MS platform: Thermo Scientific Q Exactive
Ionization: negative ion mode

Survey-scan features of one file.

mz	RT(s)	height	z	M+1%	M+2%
233.154	155	4.7e5	1	15	-
199.170	155	1.7e6	1	13	-
431.087	156	4.5e5	1	24	16
269.212	156	4.5e5	1	17	-
91.022	158	1.6e6	-	-	-
265.181	158	6.0e5	1	16	-
205.159	159	1.6e7	1	15	1
166.040	159	1.3e6	1	5	-
396.348	160	2.8e6	1	26	3
165.040	161	1.3e7	1	4	7
297.047	161	6.6e6	1	6	12
373.045	161	6.2e6	1	22	16
447.063	161	1.6e6	1	27	22
367.212	161	1.1e6	1	20	-
313.078	161	2.6e7	1	6	13
314.078	161	4.9e6	1	8	9
445.353	161	3.5e6	1	26	4
91.022	161	3.1e6	1	4	4
149.009	161	2.2e6	-	-	-
371.066	161	1.5e6	1	31	21
298.046	161	1.1e6	1	11	11
433.066	161	1.1e6	1	16	14
171.139	161	6.0e5	1	10	-
417.049	162	2.3e6	1	25	-
359.047	162	1.6e6	1	20	16
361.187	162	1.2e6	1	13	11
301.166	162	8.2e5	1	14	-
434.265	163	5.0e6	1	23	2
403.306	163	3.2e6	1	27	4
437.226	163	1.9e6	1	25	98
299.026	163	1.5e6	1	5	16
437.239	163	1.1e6	1	25	-
420.296	163	2.9e6	1	25	4
417.596	163	2.2e6	1	24	-
417.322	164	2.9e8	1	26	3
393.277	164	2.2e7	1	20	30
78.919	164	4.9e6	-	-	-
374.245	164	4.5e6	1	22	3
389.534	164	2.7e6	-	-	-
357.301	164	2.0e6	1	29	-
417.591	164	2.0e6	1	27	-
410.221	164	8.9e5	1	28	43
299.080	164	7.5e5	-	-	-
715.609	164	7.4e5	1	40	-
421.308	164	4.8e5	1	26	35
239.059	164	1.0e8	1	6	10
283.264	164	6.7e7	1	18	2
223.028	164	4.2e7	1	5	10
240.059	164	1.5e7	1	6	7
224.028	164	6.0e6	1	5	8
80.916	164	5.3e6	-	-	-
119.017	164	1.5e6	-	-	-
723.594	164	1.3e6	1	49	11
311.295	164	8.4e5	-	-	-
157.123	165	1.9e6	1	9	-
694.567	165	6.2e5	-	-	-
418.601	165	4.5e5	-	-	-
695.563	166	2.8e6	1	44	11
687.578	166	1.1e6	1	59	14
390.538	166	8.5e5	1	16	-
666.535	166	7.6e5	-	-	-
389.291	166	5.0e8	1	23	3
255.233	166	7.8e7	1	18	1
667.531	166	2.5e6	1	45	13
392.265	166	1.3e6	-	-	-
411.193	166	7.6e5	1	22	-
401.290	166	5.4e5	-	-	-
365.246	167	1.4e7	1	20	32
389.537	167	3.9e6	1	23	4
389.049	167	3.6e6	1	24	-
375.275	167	2.8e6	1	25	3
329.269	167	2.0e6	1	26	-
417.053	167	1.4e6	1	26	-
239.178	167	9.6e5	-	-	-
659.546	167	8.6e5	1	39	-
238.943	167	8.1e5	-	-	-
409.195	167	7.6e5	-	-	-
373.260	167	4.9e5	-	-	-
431.301	167	1.5e6	1	24	-
361.259	168	1.1e7	1	21	1
255.102	168	8.1e5	-	-	-
449.173	168	7.8e5	-	-	-
389.045	169	4.3e6	1	23	3
413.197	169	1.1e6	1	37	-
227.201	169	1.1e6	1	16	-
101.024	169	4.8e5	-	-	-
473.217	170	8.4e6	1	26	3
73.029	170	4.5e5	-	-	-
279.123	170	4.5e5	-	-	-
143.107	170	1.5e6	1	8	-
202.051	171	5.6e5	1	16	-
433.316	172	8.8e5	1	23	-
158.061	172	7.7e5	-	-	-
169.098	172	5.6e5	1	11	14
174.056	173	4.8e5	-	-	-
190.051	173	5.6e5	1	11	-
135.045	174	7.1e5	1	9	-
165.040	175	7.5e6	1	5	7
225.062	175	4.2e6	1	6	7
149.009	175	9.6e5	1	4	8
166.040	175	8.2e5	1	5	-
491.358	176	5.5e5	1	31	6
144.045	178	2.5e6	1	10	-
121.029	179	3.5e6	1	8	-
463.327	179	1.3e6	1	24	4
146.024	180	4.9e5	1	9	-
885.549	185	6.0e5	1	48	12
101.061	186	6.2e5	1	6	-
766.539	187	1.2e6	1	44	9
174.056	188	5.4e5	1	10	-
73.029	190	1.7e6	1	4	1
159.056	190	7.9e5	1	11	-
75.008	190	7.1e5	-	-	-
235.953	195	4.8e5	-	-	-
172.957	196	1.2e6	-	-	-
141.017	196	7.3e5	1	5	-
154.947	197	5.7e5	-	-	-
85.999	200	2.1e6	-	-	-
80.917	200	3.0e6	-	-	-
114.936	203	7.6e5	-	-	-
254.882	203	5.5e5	-	-	-
252.884	204	5.5e5	-	-	-
158.124	206	6.4e5	-	-	-
163.040	206	7.7e5	-	-	-
155.061	208	9.0e5	1	2	-
283.264	212	5.2e6	1	19	2
157.997	212	8.4e5	1	14	-
158.125	215	1.0e6	-	-	-
129.055	216	4.7e6	1	7	1
130.066	216	1.8e6	-	-	-
158.061	217	7.7e7	-	-	-
145.049	217	1.6e6	-	-	-
144.045	219	1.5e7	-	-	-
159.064	219	8.4e6	-	-	-
157.998	219	9.5e5	-	-	-
157.997	219	1.1e6	-	-	-
158.124	220	1.0e6	1	9	-
255.233	221	1.8e7	1	17	1
164.035	222	4.4e5	1	8	-
158.125	224	7.3e5	1	15	-
294.179	225	7.9e5	-	-	-
227.201	233	1.1e6	1	15	-
213.051	235	1.5e6	1	8	-
186.103	244	6.1e5	-	-	-
199.170	247	1.2e6	1	13	-
219.077	248	6.0e5	-	-	-
94.980	251	7.0e6	-	-	-
101.024	252	4.0e6	1	4	-
160.040	252	1.6e6	1	10	-
162.056	252	1.1e6	1	10	-
293.176	254	3.9e6	-	-	-
155.002	254	2.1e6	1	3	4
171.139	254	1.5e6	1	11	-
163.076	254	7.7e5	1	12	-
269.212	254	5.0e5	1	17	-
169.098	255	2.7e6	1	9	-
142.087	255	2.0e6	1	9	-
89.024	255	9.7e5	-	-	-
136.040	255	9.1e5	1	8	-
83.025	255	7.1e5	-	-	-
166.051	255	6.9e5	-	-	-
333.091	255	5.2e5	1	16	-
329.152	255	4.6e5	1	17	29
190.051	257	1.6e7	1	11	2
174.056	257	1.3e7	1	11	-
121.029	257	9.9e6	1	7	-
218.046	257	7.1e6	1	12	-
157.123	257	7.0e6	1	10	-
135.045	257	4.0e6	1	10	2
130.066	257	3.8e6	1	2	-
146.061	257	2.4e6	1	9	-
87.009	257	1.6e6	1	4	-
217.062	257	1.0e6	1	12	-
254.022	257	8.0e5	1	10	31
229.044	257	8.0e5	-	-	-
115.040	257	5.7e5	-	-	-
143.107	258	5.7e6	1	9	-
172.040	258	3.1e6	1	11	-
171.056	258	1.0e6	1	10	-
116.050	258	1.0e6	1	5	-
183.041	258	8.5e5	-	-	-
188.035	258	6.7e5	-	-	-
93.034	258	6.0e5	-	-	-
128.072	258	5.9e5	-	-	-
155.082	258	5.3e5	-	-	-
766.539	260	4.0e6	1	45	9
219.077	260	1.7e6	1	10	-
115.076	260	1.6e6	1	7	-
145.040	260	1.2e6	1	10	-
101.061	260	1.1e6	1	6	-
129.092	260	1.1e6	1	7	-
762.508	260	1.0e6	1	48	-
738.507	260	9.1e5	1	44	7
790.539	260	8.9e5	1	48	13
764.524	260	4.9e5	1	53	-
235.181	260	4.5e5	1	16	-
95.025	261	9.9e6	1	4	-
241.073	261	5.8e6	1	12	-
182.046	261	9.0e5	-	-	-
152.035	261	8.9e5	-	-	-
